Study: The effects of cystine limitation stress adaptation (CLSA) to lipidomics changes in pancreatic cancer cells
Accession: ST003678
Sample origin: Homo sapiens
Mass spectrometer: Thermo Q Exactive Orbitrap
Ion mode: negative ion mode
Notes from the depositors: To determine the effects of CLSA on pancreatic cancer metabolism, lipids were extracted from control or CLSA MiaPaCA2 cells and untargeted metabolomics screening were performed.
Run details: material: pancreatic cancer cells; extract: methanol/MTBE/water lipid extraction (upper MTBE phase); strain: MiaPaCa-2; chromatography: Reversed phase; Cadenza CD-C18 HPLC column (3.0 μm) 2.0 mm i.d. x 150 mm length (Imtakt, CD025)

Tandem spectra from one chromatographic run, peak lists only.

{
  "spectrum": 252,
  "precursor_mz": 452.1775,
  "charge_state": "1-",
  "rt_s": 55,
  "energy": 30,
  "mz": [50.920, 61.988, 102.919, 112.986, 133.019, 172.129, 192.021, 279.807, 284.709, 339.318],
  "rel_int": [61, 1000, 62, 61, 60, 64, 71, 73, 58, 70]
}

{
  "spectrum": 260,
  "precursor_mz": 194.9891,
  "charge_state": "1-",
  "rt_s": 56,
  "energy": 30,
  "mz": [92.930, 130.993, 194.990],
  "rel_int": [52, 1000, 22]
}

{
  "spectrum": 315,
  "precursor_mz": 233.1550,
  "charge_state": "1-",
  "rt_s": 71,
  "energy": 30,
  "mz": [83.051, 96.971, 112.987, 164.958, 186.947, 233.155],
  "rel_int": [18, 40, 7, 11, 9, 1000]
}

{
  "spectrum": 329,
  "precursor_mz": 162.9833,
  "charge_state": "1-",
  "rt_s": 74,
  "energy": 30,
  "mz": [61.988, 118.994, 119.051, 121.042, 162.983],
  "rel_int": [41, 1000, 82, 46, 45]
}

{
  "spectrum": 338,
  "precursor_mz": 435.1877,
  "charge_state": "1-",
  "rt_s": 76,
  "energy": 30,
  "mz": [61.988, 72.892, 72.949, 84.965, 87.009, 172.200, 175.980, 182.810, 205.008, 255.150, 283.347, 288.999, 315.323, 317.859, 388.276],
  "rel_int": [1000, 126, 120, 118, 244, 138, 140, 152, 127, 139, 122, 130, 133, 115, 123]
}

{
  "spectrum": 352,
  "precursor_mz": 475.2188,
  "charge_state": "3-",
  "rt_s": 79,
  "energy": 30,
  "mz": [111.015, 164.240, 290.640, 310.776, 363.555, 570.001, 609.705],
  "rel_int": [771, 874, 768, 821, 812, 1000, 808]
}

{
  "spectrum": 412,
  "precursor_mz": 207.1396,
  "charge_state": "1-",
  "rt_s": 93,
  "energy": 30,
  "mz": [61.988, 84.966, 87.009, 92.012, 92.996, 96.971, 103.921, 118.994, 123.947, 125.985, 139.002, 145.898, 156.982, 160.941, 160.948, 162.984, 163.078, 166.993, 180.087, 181.228, 187.000, 200.915, 207.140],
  "rel_int": [35, 9, 14, 9, 10, 10, 29, 115, 15, 9, 17, 8, 9, 10, 20, 373, 8, 13, 8, 8, 38, 9, 1000]
}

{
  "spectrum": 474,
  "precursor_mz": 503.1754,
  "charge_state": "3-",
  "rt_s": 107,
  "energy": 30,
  "mz": [104.955, 107.739, 112.987, 158.000, 168.562, 172.942, 218.358, 230.900, 243.681, 535.744, 541.656, 570.220, 693.584, 930.621, 1159.005, 1202.420, 1435.425],
  "rel_int": [400, 89, 646, 95, 91, 107, 97, 1000, 130, 107, 109, 126, 112, 135, 135, 110, 116]
}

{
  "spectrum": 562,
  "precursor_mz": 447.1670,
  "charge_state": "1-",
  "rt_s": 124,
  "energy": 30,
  "mz": [61.988, 68.996, 87.009, 92.929, 97.067, 112.987, 135.046, 160.843, 162.840, 164.837, 212.064, 233.760, 233.782, 399.967, 418.852, 447.167],
  "rel_int": [559, 124, 147, 97, 85, 209, 1000, 390, 634, 183, 92, 87, 88, 87, 93, 217]
}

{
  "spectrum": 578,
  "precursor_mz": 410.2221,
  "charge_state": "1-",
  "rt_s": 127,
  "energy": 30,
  "mz": [61.988, 80.982, 87.009, 112.987, 160.843, 177.183, 184.983, 193.984, 235.886, 303.095, 311.179],
  "rel_int": [970, 128, 170, 284, 1000, 107, 114, 115, 129, 121, 134]
}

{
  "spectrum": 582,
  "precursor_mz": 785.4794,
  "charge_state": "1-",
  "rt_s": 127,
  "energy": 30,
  "mz": [79.889, 80.051, 82.025, 125.875, 156.170, 326.992, 376.435, 499.278, 537.932, 570.132, 640.581, 642.768],
  "rel_int": [781, 716, 883, 702, 861, 891, 827, 1000, 833, 903, 899, 874]
}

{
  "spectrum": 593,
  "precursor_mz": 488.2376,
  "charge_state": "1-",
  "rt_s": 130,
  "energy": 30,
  "mz": [61.988, 68.996, 69.023, 87.018, 112.987, 160.843, 162.840, 185.175, 243.046, 316.340, 334.297, 357.408, 377.163, 403.731, 409.034, 431.215, 459.054],
  "rel_int": [292, 540, 632, 65, 1000, 81, 134, 59, 56, 61, 64, 65, 70, 72, 66, 69, 76]
}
